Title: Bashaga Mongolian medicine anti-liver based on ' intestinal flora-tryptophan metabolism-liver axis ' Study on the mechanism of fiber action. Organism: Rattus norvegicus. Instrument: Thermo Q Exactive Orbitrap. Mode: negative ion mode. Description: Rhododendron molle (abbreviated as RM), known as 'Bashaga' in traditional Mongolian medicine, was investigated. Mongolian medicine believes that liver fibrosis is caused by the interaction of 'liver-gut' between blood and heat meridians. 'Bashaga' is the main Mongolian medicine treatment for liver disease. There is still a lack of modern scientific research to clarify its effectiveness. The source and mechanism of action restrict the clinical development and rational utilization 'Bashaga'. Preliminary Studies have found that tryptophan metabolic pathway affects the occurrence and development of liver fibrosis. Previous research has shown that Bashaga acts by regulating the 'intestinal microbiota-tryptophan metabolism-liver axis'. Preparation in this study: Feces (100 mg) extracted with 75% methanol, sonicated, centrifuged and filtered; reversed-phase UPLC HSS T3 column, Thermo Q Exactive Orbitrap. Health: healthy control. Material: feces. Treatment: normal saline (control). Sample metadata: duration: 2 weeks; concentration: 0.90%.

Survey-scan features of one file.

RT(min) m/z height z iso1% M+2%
1.02 330.9495 1.7e5 - - -
1.02 413.8644 1.5e5 - - -
1.02 102.9874 1.3e5 - - -
1.02 300.9537 1.3e5 - - -
1.02 615.8285 5.9e4 - - -
1.06 148.9487 3.5e5 - - -
1.06 234.9348 2.9e5 - - -
1.06 458.8695 2.7e5 - - -
1.06 147.9727 2.7e5 - - -
1.06 216.9685 2.5e5 - - -
1.06 321.8982 2.3e5 - - -
1.06 503.8667 2.2e5 - - -
1.06 236.9323 2.1e5 - - -
1.06 278.9074 1.9e5 - - -
1.06 131.9777 1.9e5 - - -
1.06 276.9140 1.9e5 - - -
1.06 428.8406 1.8e5 - - -
1.06 443.9092 1.8e5 - - -
1.06 414.8613 1.2e5 - - -
1.09 492.8954 4.3e5 - - -
1.09 259.0785 3.8e5 - - -
1.09 145.9297 2.8e5 - - -
1.09 228.9690 1.4e5 - - -
1.09 150.9459 1.3e5 - - -
1.09 118.9650 7.0e4 - - -
1.13 343.8917 4.4e5 - - -
1.13 190.9277 4.3e5 - - -
1.13 362.9409 3.0e5 - - -
1.13 258.9171 2.9e5 - - -
1.13 327.9176 2.5e5 - - -
1.13 259.9298 2.1e5 - - -
1.13 345.8895 1.0e5 - - -
1.13 336.8525 5.5e4 - - -
1.16 248.9597 3.2e5 - - -
1.16 216.9378 9.5e4 - - -
1.20 154.0612 4.3e5 - - -
1.20 173.1035 2.8e5 - - -
1.20 162.9390 2.6e5 - - -
1.23 104.0341 4.0e5 - - -
1.23 307.1511 1.5e5 - - -
